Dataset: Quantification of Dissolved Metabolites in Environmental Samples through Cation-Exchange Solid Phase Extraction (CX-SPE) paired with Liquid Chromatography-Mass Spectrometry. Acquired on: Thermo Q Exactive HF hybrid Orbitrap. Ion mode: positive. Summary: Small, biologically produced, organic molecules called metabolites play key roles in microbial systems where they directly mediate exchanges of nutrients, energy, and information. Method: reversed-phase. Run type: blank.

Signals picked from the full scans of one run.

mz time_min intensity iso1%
109.522 0.62 4.8e5 -
131.534 0.62 3.8e5 -
210.058 0.62 3.1e5 -
163.133 0.62 2.0e5 -
186.185 0.62 1.0e5 -
215.087 0.63 4.8e5 -
112.018 0.63 4.9e5 -
128.951 0.63 4.5e5 -
195.088 0.63 3.7e5 -
282.131 0.63 3.2e5 -
169.977 0.63 3.2e5 -
184.986 0.63 2.7e5 -
222.889 0.64 4.0e5 -
280.847 0.64 3.3e5 -
296.935 0.64 3.3e5 -
338.806 0.64 2.0e5 -
362.017 0.64 1.9e5 -
186.912 0.64 1.7e5 -
398.761 0.64 1.5e5 -
616.598 0.64 5.3e5 -
318.773 0.64 5.2e5 -
496.687 0.64 5.2e5 -
434.691 0.64 5.1e5 -
628.624 0.64 5.1e5 -
376.732 0.64 5.1e5 -
564.674 0.64 5.0e5 -
428.699 0.64 4.9e5 -
684.586 0.64 4.9e5 -
570.665 0.64 4.8e5 -
454.748 0.64 4.8e5 -
560.637 0.64 4.5e5 -
638.653 0.64 4.3e5 -
820.561 0.64 4.3e5 -
492.649 0.64 4.3e5 -
388.712 0.64 3.8e5 -
270.798 0.64 3.8e5 -
328.802 0.64 3.6e5 -
330.753 0.64 3.5e5 -
260.815 0.64 3.4e5 -
682.589 0.64 3.3e5 -
818.564 0.64 2.9e5 -
142.901 0.64 2.3e5 -
282.844 0.64 1.6e5 -
180.904 0.64 1.5e5 -
156.954 0.64 1.4e5 -
272.794 0.65 5.3e5 -
580.694 0.65 5.2e5 -
760.605 0.65 5.2e5 -
534.716 0.65 5.0e5 -
830.589 0.65 4.7e5 -
524.687 0.65 4.7e5 -
706.640 0.65 4.6e5 -
338.785 0.65 4.5e5 -
396.790 0.65 4.5e5 -
522.736 0.65 4.5e5 -
710.678 0.65 4.4e5 -
754.570 0.65 4.4e5 -
156.042 0.65 4.3e5 -
696.611 0.65 4.3e5 -
592.674 0.65 4.1e5 -
764.599 0.65 4.1e5 -
464.731 0.65 4.0e5 -
632.662 0.65 3.9e5 -
648.682 0.65 3.6e5 -
526.684 0.65 3.6e5 -
590.723 0.65 3.6e5 -
716.669 0.65 3.5e5 -
828.592 0.65 3.5e5 -
700.649 0.65 3.5e5 -
774.627 0.65 3.0e5 -
212.839 0.65 2.8e5 -
594.671 0.65 2.7e5 -
768.636 0.65 2.5e5 -
718.620 0.65 2.5e5 -
786.608 0.65 2.4e5 -
720.617 0.65 2.2e5 -
726.698 0.65 1.7e5 -
98.920 0.65 1.7e5 -
836.623 0.65 1.7e5 -
792.688 0.65 5.3e5 -
112.896 0.65 4.8e5 -
292.852 0.65 4.8e5 -
602.703 0.65 4.5e5 -
848.650 0.65 4.4e5 -
542.747 0.65 4.1e5 -
778.665 0.65 4.0e5 -
840.618 0.65 3.9e5 -
670.690 0.65 3.9e5 -
660.661 0.65 3.7e5 -
850.647 0.65 3.7e5 -
604.700 0.65 3.4e5 -
662.659 0.65 3.0e5 -
532.719 0.65 3.0e5 -
728.649 0.65 3.0e5 -
600.706 0.65 2.8e5 -
464.777 0.65 2.7e5 -
842.615 0.65 2.6e5 -
532.764 0.65 2.5e5 -
658.710 0.65 2.4e5 -
672.687 0.65 2.3e5 -
600.752 0.65 2.2e5 -
668.693 0.65 2.1e5 -
846.652 0.65 2.0e5 -
680.719 0.66 5.2e5 -
688.751 0.66 5.0e5 -
734.729 0.66 5.0e5 -
150.932 0.66 4.9e5 -
612.732 0.66 4.8e5 -
278.875 0.66 4.6e5 -
788.694 0.66 4.1e5 -
866.711 0.66 3.8e5 -
738.678 0.66 3.7e5 -
610.735 0.66 3.6e5 -
860.676 0.66 3.3e5 -
678.722 0.66 3.2e5 -
740.675 0.66 2.0e5 -
266.025 0.66 1.3e5 -
620.764 0.66 5.1e5 -
690.748 0.66 4.7e5 -
878.736 0.66 4.5e5 -
482.837 0.66 4.2e5 -
676.770 0.66 3.9e5 -
758.736 0.66 3.5e5 -
550.825 0.66 3.4e5 -
346.880 0.66 3.3e5 -
248.870 0.66 3.2e5 -
756.739 0.66 3.2e5 -
302.881 0.66 2.9e5 -
618.812 0.66 2.6e5 -
218.936 0.66 2.5e5 -
120.003 0.66 1.7e5 -
250.051 0.67 5.1e5 -
632.789 0.67 4.6e5 -
698.780 0.67 4.5e5 -
766.768 0.67 4.2e5 -
642.818 0.67 4.2e5 -
700.777 0.67 4.1e5 -
768.764 0.67 3.3e5 -
834.754 0.67 2.3e5 -
309.986 0.67 1.5e5 -
152.947 0.67 1.5e5 -
384.845 0.67 1.5e5 -
563.821 0.68 5.3e5 -
631.808 0.68 5.3e5 -
424.897 0.68 5.2e5 -
506.843 0.68 5.1e5 -
574.831 0.68 4.9e5 -
776.796 0.68 4.8e5 -
699.796 0.68 4.7e5 -
174.011 0.68 4.5e5 -
427.846 0.68 4.5e5 -
252.066 0.68 3.9e5 -
767.783 0.68 3.9e5 -
565.818 0.68 3.7e5 -
492.884 0.68 3.6e5 -
830.806 0.68 3.5e5 -
497.831 0.68 3.5e5 -
633.805 0.68 3.2e5 -
193.974 0.68 3.2e5 -
560.872 0.68 3.1e5 -
359.859 0.68 3.1e5 -
844.784 0.68 3.0e5 -
710.806 0.68 2.6e5 -
629.862 0.68 2.4e5 -
628.859 0.68 2.0e5 -
304.895 0.68 2.0e5 -
405.932 0.68 2.0e5 -
580.855 0.68 1.9e5 -
778.794 0.68 1.5e5 -
285.931 0.68 1.4e5 -
255.978 0.68 1.3e5 -
317.874 0.68 3.8e5 -
429.843 0.68 3.5e5 -
303.897 0.68 3.5e5 -
701.793 0.68 3.2e5 -
591.821 0.68 2.8e5 -
847.796 0.68 2.7e5 -
222.528 0.68 2.6e5 -
455.846 0.68 2.4e5 -
523.834 0.68 2.3e5 -
727.796 0.68 2.3e5 -
473.919 0.68 2.2e5 -
659.808 0.68 2.2e5 -
387.859 0.68 2.1e5 -
279.094 0.68 1.8e5 -
249.887 0.68 1.8e5 -
795.784 0.68 1.6e5 -
385.861 0.69 5.1e5 -
643.834 0.69 4.7e5 -
793.786 0.69 4.1e5 -
779.809 0.69 4.0e5 -
861.773 0.69 3.4e5 -
222.526 0.69 2.9e5 -
598.837 0.69 2.8e5 -
638.357 0.69 2.7e5 -
312.911 0.69 2.4e5 -
706.344 0.69 2.3e5 -
748.325 0.69 2.2e5 -
516.873 0.69 2.0e5 -
241.029 0.69 1.5e5 -
